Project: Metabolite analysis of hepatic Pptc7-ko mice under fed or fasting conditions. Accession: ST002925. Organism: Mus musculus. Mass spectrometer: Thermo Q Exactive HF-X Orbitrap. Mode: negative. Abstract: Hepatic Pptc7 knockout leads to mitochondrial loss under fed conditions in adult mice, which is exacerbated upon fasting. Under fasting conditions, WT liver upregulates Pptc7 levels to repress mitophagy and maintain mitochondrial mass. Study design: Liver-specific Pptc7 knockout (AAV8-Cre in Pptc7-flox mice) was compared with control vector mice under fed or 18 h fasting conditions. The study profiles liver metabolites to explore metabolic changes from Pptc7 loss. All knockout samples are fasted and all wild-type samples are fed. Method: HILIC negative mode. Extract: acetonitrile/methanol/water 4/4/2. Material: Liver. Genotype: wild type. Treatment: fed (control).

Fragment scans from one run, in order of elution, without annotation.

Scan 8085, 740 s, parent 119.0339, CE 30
msms = [(53.042, 757), (61.987, 918), (89.932, 1000), (96.094, 854), (110.886, 933)]

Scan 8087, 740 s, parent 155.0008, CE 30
msms = [(58.983, 14), (59.013, 1000), (136.936, 34)]

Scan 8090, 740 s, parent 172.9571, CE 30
msms = [(76.969, 10), (154.822, 12), (154.947, 1000), (172.957, 136)]

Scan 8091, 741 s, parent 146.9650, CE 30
msms = [(55.278, 28), (60.234, 30), (61.987, 1000), (70.594, 28), (84.200, 27), (104.536, 34), (104.962, 26), (112.351, 28), (112.425, 31)]

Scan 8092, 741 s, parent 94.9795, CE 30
msms = [(76.969, 1000), (94.980, 299)]

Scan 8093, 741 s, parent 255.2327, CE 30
msms = [(59.013, 10), (154.947, 138), (172.957, 135), (176.929, 12), (194.939, 25), (236.896, 5), (255.233, 1000)]

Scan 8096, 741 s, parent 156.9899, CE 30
msms = [(58.983, 17), (59.013, 1000)]

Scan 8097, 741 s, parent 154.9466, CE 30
msms = [(58.983, 14), (59.013, 1000), (136.936, 37), (154.947, 398)]

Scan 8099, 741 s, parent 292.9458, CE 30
msms = [(214.913, 10), (232.924, 264), (274.881, 1000)]

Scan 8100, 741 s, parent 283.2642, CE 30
msms = [(59.013, 7), (200.954, 8), (201.025, 11), (283.264, 1000)]

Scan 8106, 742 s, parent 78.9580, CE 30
msms = [(78.912, 9), (78.918, 9), (78.958, 1000), (79.003, 8)]

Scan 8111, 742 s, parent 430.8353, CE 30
msms = [(314.873, 54), (332.884, 11), (412.825, 1000)]

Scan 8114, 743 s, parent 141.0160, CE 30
msms = [(59.013, 1000), (72.906, 42), (76.886, 38), (110.881, 45), (121.038, 51)]

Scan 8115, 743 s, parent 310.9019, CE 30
msms = [(232.925, 38), (274.881, 1000), (292.892, 559)]

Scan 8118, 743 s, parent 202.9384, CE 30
msms = [(59.013, 1000)]

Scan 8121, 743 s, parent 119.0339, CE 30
msms = [(51.826, 880), (72.490, 1000), (78.070, 918), (83.311, 906)]

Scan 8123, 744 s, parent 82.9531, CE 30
msms = [(66.958, 31), (82.953, 1000)]

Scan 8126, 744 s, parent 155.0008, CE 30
msms = [(58.983, 16), (59.013, 1000), (136.936, 41)]

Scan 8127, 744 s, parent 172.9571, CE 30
msms = [(76.969, 14), (154.947, 1000), (172.957, 137)]

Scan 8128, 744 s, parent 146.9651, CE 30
msms = [(50.014, 24), (53.857, 24), (57.806, 23), (61.987, 1000), (76.724, 26), (77.826, 24), (78.152, 24), (89.592, 24), (92.390, 25), (94.262, 24), (99.355, 24), (107.276, 28), (129.257, 28), (144.627, 22), (146.966, 25)]

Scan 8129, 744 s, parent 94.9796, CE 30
msms = [(76.969, 1000), (94.980, 291)]

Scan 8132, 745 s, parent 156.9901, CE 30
msms = [(58.983, 20), (59.013, 1000), (59.041, 11)]

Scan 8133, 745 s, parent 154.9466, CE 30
msms = [(58.983, 17), (59.013, 1000), (136.936, 45), (154.946, 447)]

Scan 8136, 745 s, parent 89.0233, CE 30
msms = [(70.962, 9), (71.013, 23), (87.008, 11), (89.023, 1000)]

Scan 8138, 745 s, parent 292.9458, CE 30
msms = [(232.924, 250), (274.881, 1000)]

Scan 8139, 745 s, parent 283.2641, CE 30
msms = [(200.954, 5), (201.025, 11), (283.264, 1000)]

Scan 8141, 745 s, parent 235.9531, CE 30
msms = [(59.013, 34), (61.955, 21), (61.987, 1000), (62.018, 16), (154.061, 13), (217.909, 82)]

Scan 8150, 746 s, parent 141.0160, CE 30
msms = [(56.673, 49), (59.013, 1000), (66.647, 47), (75.187, 45), (75.330, 46), (82.985, 48), (114.195, 49), (116.809, 48), (118.559, 49), (121.106, 53)]

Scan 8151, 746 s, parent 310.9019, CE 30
msms = [(232.924, 29), (274.881, 1000), (292.891, 545)]

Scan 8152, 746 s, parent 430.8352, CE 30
msms = [(314.873, 42), (412.825, 1000)]

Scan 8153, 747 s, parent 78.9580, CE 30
msms = [(78.913, 8), (78.918, 11), (78.958, 1000)]

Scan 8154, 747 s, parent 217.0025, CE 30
msms = [(59.013, 1000), (156.944, 28), (174.954, 14), (174.992, 433), (217.003, 365)]

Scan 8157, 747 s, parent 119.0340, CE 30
msms = [(54.199, 433), (61.987, 663), (65.785, 434), (70.846, 411), (75.402, 458), (94.029, 1000), (99.478, 498), (113.663, 543)]

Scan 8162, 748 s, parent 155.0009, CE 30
msms = [(58.983, 23), (59.013, 1000), (59.041, 11), (136.936, 44)]

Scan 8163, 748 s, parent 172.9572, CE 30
msms = [(76.969, 10), (136.936, 13), (154.822, 10), (154.947, 1000), (172.957, 134)]

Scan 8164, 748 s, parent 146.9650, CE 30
msms = [(54.420, 27), (58.772, 23), (60.641, 19), (61.987, 1000), (65.328, 20), (68.897, 23), (70.596, 24), (75.811, 24), (76.699, 25), (90.633, 21), (100.272, 22), (116.251, 24), (127.553, 25), (134.413, 26)]

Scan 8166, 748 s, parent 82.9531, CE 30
msms = [(66.958, 33), (82.953, 1000)]

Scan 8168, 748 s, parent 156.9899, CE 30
msms = [(58.983, 18), (59.013, 1000), (61.017, 11)]

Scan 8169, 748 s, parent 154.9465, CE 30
msms = [(58.983, 15), (59.013, 1000), (136.936, 38), (154.947, 405)]

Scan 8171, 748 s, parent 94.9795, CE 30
msms = [(76.969, 1000), (94.980, 288)]

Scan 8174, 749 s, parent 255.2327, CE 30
msms = [(154.947, 119), (172.957, 136), (176.929, 7), (194.939, 20), (255.233, 1000)]

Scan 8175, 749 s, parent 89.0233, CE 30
msms = [(71.013, 18), (87.008, 17), (89.023, 1000)]

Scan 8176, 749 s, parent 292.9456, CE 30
msms = [(232.924, 232), (274.881, 1000)]

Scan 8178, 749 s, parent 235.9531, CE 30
msms = [(59.013, 28), (61.956, 16), (61.987, 1000), (62.018, 10), (154.061, 12), (217.909, 76)]

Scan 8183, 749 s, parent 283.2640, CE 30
msms = [(200.954, 5), (201.025, 8), (283.264, 1000)]

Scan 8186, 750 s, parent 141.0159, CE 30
msms = [(59.013, 1000), (66.379, 36), (72.623, 39), (89.304, 39)]

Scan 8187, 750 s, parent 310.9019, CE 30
msms = [(232.924, 28), (274.881, 1000), (292.891, 567)]

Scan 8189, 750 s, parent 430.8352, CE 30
msms = [(314.873, 36), (412.825, 1000)]

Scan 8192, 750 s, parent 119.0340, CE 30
msms = [(51.999, 543), (61.987, 833), (94.029, 1000), (113.071, 524)]

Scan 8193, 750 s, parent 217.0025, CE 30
msms = [(59.013, 1000), (156.943, 28), (174.954, 14), (174.992, 466), (217.003, 382)]

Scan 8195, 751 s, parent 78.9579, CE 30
msms = [(78.918, 9), (78.958, 1000)]

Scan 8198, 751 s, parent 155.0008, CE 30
msms = [(58.983, 18), (59.013, 1000), (136.936, 44)]

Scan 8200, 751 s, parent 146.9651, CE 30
msms = [(54.443, 22), (59.352, 23), (61.987, 1000), (65.160, 24), (66.514, 25), (67.046, 23), (72.902, 25), (93.465, 24), (116.721, 24), (119.716, 23)]

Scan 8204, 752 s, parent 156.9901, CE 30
msms = [(58.983, 15), (59.013, 1000), (61.017, 15)]

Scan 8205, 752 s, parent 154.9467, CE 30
msms = [(58.983, 12), (59.013, 1000), (136.936, 43), (154.947, 425)]

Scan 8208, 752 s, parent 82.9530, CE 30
msms = [(66.958, 39), (82.953, 1000)]

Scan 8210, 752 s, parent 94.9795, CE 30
msms = [(76.925, 13), (76.969, 1000), (94.980, 281)]

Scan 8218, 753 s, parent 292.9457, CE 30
msms = [(232.924, 230), (274.881, 1000)]

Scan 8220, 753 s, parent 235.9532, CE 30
msms = [(59.013, 27), (61.956, 11), (61.987, 1000), (154.061, 11), (217.909, 59)]

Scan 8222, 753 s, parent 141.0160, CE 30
msms = [(51.899, 39), (59.013, 1000), (85.881, 48), (85.996, 42), (128.112, 37)]

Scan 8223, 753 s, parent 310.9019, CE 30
msms = [(232.924, 24), (274.881, 1000), (292.891, 579)]

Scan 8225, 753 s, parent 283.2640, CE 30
msms = [(201.025, 9), (283.264, 1000)]

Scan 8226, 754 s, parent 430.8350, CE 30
msms = [(314.873, 24), (412.825, 1000)]
